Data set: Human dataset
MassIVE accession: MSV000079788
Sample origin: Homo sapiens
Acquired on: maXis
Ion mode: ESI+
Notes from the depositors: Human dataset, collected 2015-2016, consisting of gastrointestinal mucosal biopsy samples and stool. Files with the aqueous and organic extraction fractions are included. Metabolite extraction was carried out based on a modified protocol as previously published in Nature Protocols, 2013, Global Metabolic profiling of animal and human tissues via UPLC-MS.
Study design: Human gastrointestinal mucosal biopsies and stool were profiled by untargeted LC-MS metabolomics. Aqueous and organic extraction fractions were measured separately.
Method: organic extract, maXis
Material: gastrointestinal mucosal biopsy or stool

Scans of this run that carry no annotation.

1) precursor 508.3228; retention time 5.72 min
104.104 | 19 / 124.996 | 6 / 184.068 | 100 / 185.070 | 5 / 325.263 | 5 / 490.313 | 4 / 508.324 | 19

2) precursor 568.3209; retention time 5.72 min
104.104 | 22 / 124.996 | 7 / 184.068 | 100 / 185.070 | 8 / 550.311 | 4 / 568.321 | 19

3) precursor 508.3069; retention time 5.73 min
104.101 | 18 / 124.992 | 7 / 184.062 | 100 / 185.064 | 6 / 325.252 | 5 / 508.306 | 12

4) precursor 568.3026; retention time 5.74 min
104.101 | 21 / 124.992 | 9 / 184.061 | 100 / 185.065 | 6 / 568.302 | 18

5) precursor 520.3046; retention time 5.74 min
104.101 | 24 / 124.993 | 8 / 146.973 | 11 / 184.061 | 100 / 185.064 | 8 / 313.252 | 14 / 314.255 | 5 / 433.203 | 6 / 449.167 | 4 / 459.220 | 7 / 502.293 | 4 / 520.304 | 16

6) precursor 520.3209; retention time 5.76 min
104.104 | 20 / 124.996 | 9 / 184.067 | 100 / 185.069 | 8 / 258.099 | 4 / 313.263 | 7 / 337.259 | 7 / 433.216 | 6 / 520.321 | 11

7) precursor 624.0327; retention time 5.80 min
477.987 | 5 / 540.004 | 13 / 558.016 | 5 / 622.029 | 100

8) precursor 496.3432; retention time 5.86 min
104.108 | 34 / 125.000 | 13 / 184.076 | 100 / 185.077 | 11 / 258.110 | 4 / 313.273 | 8 / 478.328 | 8 / 496.340 | 25

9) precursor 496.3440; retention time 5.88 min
104.109 | 50 / 105.111 | 6 / 125.001 | 31 / 166.063 | 11 / 184.077 | 100 / 185.077 | 29 / 258.110 | 14 / 313.274 | 26 / 314.277 | 5 / 478.329 | 23 / 479.332 | 6 / 496.342 | 34

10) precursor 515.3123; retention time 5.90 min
104.107 | 33 / 146.982 | 16 / 184.072 | 4 / 313.273 | 23 / 459.248 | 100 / 460.250 | 10 / 478.328 | 8

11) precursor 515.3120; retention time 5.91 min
104.107 | 43 / 146.982 | 19 / 162.947 | 5 / 313.272 | 30 / 459.247 | 100 / 460.250 | 9 / 478.329 | 10 / 485.773 | 4

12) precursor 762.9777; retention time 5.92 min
104.107 | 100 / 105.110 | 13 / 184.072 | 24 / 240.098 | 4 / 313.274 | 10 / 359.180 | 7 / 449.200 | 4 / 459.246 | 55 / 460.250 | 8 / 478.327 | 12 / 479.334 | 7 / 485.774 | 7 / 496.338 | 16 / 497.340 | 6 / 510.351 | 7 / 515.312 | 22 / 515.811 | 18 / 516.313 | 6 / 518.320 | 47 / 518.385 | 6 / 519.322 | 13 / 534.288 | 6 / 658.271 | 4 / 762.970 | 9

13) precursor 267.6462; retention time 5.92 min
95.088 | 19 / 98.983 | 16 / 104.108 | 100 / 105.111 | 17 / 109.099 | 15 / 110.073 | 16 / 112.991 | 49 / 118.920 | 48 / 121.027 | 20 / 125.003 | 62 / 131.001 | 15 / 131.019 | 18 / 135.924 | 17 / 136.931 | 74 / 154.938 | 16 / 162.946 | 67 / 164.080 | 15 / 166.062 | 35 / 172.950 | 19 / 178.935 | 14 / 180.960 | 62 / 184.075 | 92 / 191.934 | 15 / 192.956 | 25 / 198.967 | 52 / 199.035 | 16 / 199.977 | 22 / 210.970 | 27 / 212.981 | 14 / 220.915 | 15 / 226.023 | 16 / 253.086 | 15 / 254.993 | 24 / 256.077 | 15 / 263.029 | 17 / 266.065 | 16

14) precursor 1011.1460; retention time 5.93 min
104.107 | 45 / 184.072 | 7 / 459.246 | 43 / 460.250 | 6 / 496.339 | 15 / 497.341 | 4 / 510.350 | 5 / 518.320 | 100 / 519.322 | 18 / 763.474 | 5

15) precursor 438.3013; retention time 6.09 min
155.010 | 7 / 266.285 | 100 / 267.287 | 22 / 284.295 | 28 / 285.298 | 4 / 364.260 | 7 / 420.287 | 6 / 438.298 | 10

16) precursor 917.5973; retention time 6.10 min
155.010 | 5 / 216.062 | 7 / 266.284 | 13 / 284.294 | 10 / 308.293 | 7 / 339.289 | 85 / 340.292 | 17 / 419.255 | 8 / 420.285 | 7 / 438.297 | 63 / 439.299 | 13 / 462.297 | 25 / 463.302 | 7 / 480.308 | 100 / 481.311 | 19 / 482.358 | 10

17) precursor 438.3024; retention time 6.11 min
155.010 | 8 / 266.286 | 100 / 267.288 | 24 / 284.295 | 30 / 285.298 | 5 / 364.261 | 6 / 420.287 | 5 / 438.298 | 9

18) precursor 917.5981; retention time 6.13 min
155.010 | 5 / 216.062 | 7 / 266.284 | 13 / 284.294 | 8 / 308.293 | 6 / 339.289 | 100 / 340.292 | 18 / 419.254 | 7 / 420.286 | 10 / 438.297 | 64 / 439.300 | 14 / 462.297 | 29 / 463.299 | 8 / 480.308 | 83 / 481.311 | 22 / 482.312 | 6

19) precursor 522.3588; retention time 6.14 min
104.108 | 30 / 125.000 | 11 / 184.075 | 100 / 185.077 | 8 / 258.110 | 4 / 339.289 | 6 / 504.344 | 6 / 522.356 | 25

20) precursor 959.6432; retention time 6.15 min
104.107 | 18 / 184.073 | 25 / 480.343 | 33 / 481.346 | 8 / 504.343 | 7 / 522.354 | 100 / 523.358 | 32 / 524.360 | 7

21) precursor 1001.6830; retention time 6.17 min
104.106 | 14 / 184.072 | 20 / 480.340 | 100 / 481.343 | 24 / 482.345 | 4 / 504.339 | 5 / 522.351 | 80 / 523.353 | 21 / 524.355 | 4 / 1001.683 | 13

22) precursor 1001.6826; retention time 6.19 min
104.106 | 22 / 184.072 | 24 / 480.340 | 88 / 481.342 | 23 / 482.345 | 4 / 504.340 | 5 / 522.349 | 100 / 523.353 | 27 / 524.358 | 5 / 1001.682 | 11

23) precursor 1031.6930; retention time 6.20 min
104.107 | 21 / 184.072 | 43 / 492.339 | 5 / 504.341 | 6 / 510.350 | 84 / 511.351 | 27 / 512.357 | 4 / 522.350 | 100 / 523.352 | 28 / 524.357 | 7 / 544.331 | 4 / 1031.692 | 18

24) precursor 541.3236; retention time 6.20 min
104.106 | 37 / 146.980 | 21 / 184.072 | 10 / 339.287 | 22 / 475.201 | 6 / 485.258 | 100 / 486.261 | 7 / 504.338 | 8 / 541.325 | 4

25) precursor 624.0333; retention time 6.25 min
477.988 | 5 / 540.004 | 11 / 622.029 | 100

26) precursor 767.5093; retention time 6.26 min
104.105 | 4 / 157.088 | 4 / 192.097 | 4 / 258.935 | 4 / 268.961 | 4 / 314.182 | 4 / 328.228 | 4 / 337.198 | 4 / 339.905 | 4 / 361.167 | 4 / 366.673 | 4 / 407.182 | 7 / 415.196 | 5 / 419.977 | 4 / 466.861 | 4 / 467.222 | 4 / 494.325 | 4 / 502.762 | 4 / 505.257 | 5 / 506.271 | 4 / 515.229 | 5 / 516.041 | 5 / 522.358 | 6 / 537.114 | 4 / 539.327 | 4 / 540.362 | 4 / 544.340 | 5 / 545.805 | 4 / 550.300 | 4 / 564.274 | 4 / 594.913 | 4 / 642.357 | 4 / 651.650 | 4 / 666.756 | 4 / 677.946 | 5 / 767.511 | 100

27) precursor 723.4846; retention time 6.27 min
105.112 | 3 / 128.116 | 3 / 159.112 | 3 / 172.998 | 5 / 183.985 | 3 / 184.073 | 7 / 196.148 | 3 / 222.024 | 3 / 235.211 | 3 / 239.136 | 3 / 249.023 | 3 / 251.019 | 3 / 272.002 | 4 / 293.205 | 3 / 332.930 | 3 / 369.293 | 4 / 383.924 | 3 / 409.152 | 3 / 429.456 | 3 / 450.764 | 3 / 452.208 | 3 / 453.841 | 3 / 460.911 | 3 / 462.187 | 4 / 525.071 | 3 / 579.341 | 3 / 584.583 | 3 / 600.828 | 3 / 601.164 | 3 / 622.054 | 4 / 628.607 | 3 / 635.178 | 3 / 656.581 | 3 / 661.981 | 4 / 675.697 | 3 / 723.485 | 100

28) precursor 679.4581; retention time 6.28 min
104.111 | 2 / 165.126 | 2 / 177.166 | 2 / 181.082 | 2 / 183.089 | 2 / 184.070 | 3 / 187.069 | 2 / 227.034 | 2 / 261.121 | 2 / 266.003 | 2 / 349.273 | 2 / 367.278 | 2 / 377.262 | 2 / 387.046 | 2 / 387.457 | 2 / 387.942 | 2 / 397.998 | 2 / 405.328 | 2 / 407.180 | 5 / 408.197 | 2 / 417.159 | 2 / 421.926 | 2 / 430.730 | 2 / 432.956 | 2 / 461.232 | 2 / 485.521 | 2 / 499.723 | 2 / 505.145 | 2 / 528.337 | 2 / 584.775 | 2 / 585.265 | 2 / 602.081 | 2 / 622.032 | 2 / 649.429 | 2 / 677.196 | 2 / 679.458 | 100

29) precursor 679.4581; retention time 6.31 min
142.125 | 6 / 151.146 | 5 / 168.045 | 5 / 184.020 | 5 / 184.070 | 16 / 227.109 | 5 / 238.036 | 8 / 276.948 | 5 / 280.969 | 5 / 283.145 | 5 / 292.217 | 6 / 296.960 | 5 / 298.143 | 5 / 300.078 | 5 / 315.236 | 7 / 326.929 | 5 / 336.910 | 5 / 338.054 | 6 / 353.151 | 5 / 353.674 | 5 / 359.944 | 5 / 365.092 | 5 / 365.133 | 5 / 367.168 | 5 / 378.753 | 5 / 400.198 | 7 / 420.360 | 5 / 464.232 | 5 / 475.166 | 5 / 557.110 | 5 / 563.335 | 5 / 585.129 | 6 / 621.327 | 5 / 622.010 | 5 / 639.147 | 5 / 679.456 | 100

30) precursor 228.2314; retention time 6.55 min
96.960 | 10 / 97.969 | 6 / 98.973 | 6 / 98.986 | 6 / 99.992 | 5 / 100.930 | 9 / 101.939 | 5 / 113.965 | 5 / 114.092 | 5 / 116.976 | 7 / 118.966 | 7 / 131.056 | 5 / 140.988 | 6 / 141.898 | 6 / 143.935 | 6 / 144.926 | 6 / 145.065 | 5 / 149.183 | 5 / 154.070 | 6 / 157.102 | 5 / 158.048 | 6 / 163.939 | 11 / 177.092 | 6 / 180.203 | 5 / 181.018 | 6 / 181.098 | 8 / 181.950 | 5 / 183.013 | 5 / 185.087 | 5 / 186.223 | 7 / 186.958 | 5 / 187.954 | 6 / 191.125 | 5 / 205.756 | 5 / 217.079 | 5 / 228.231 | 100
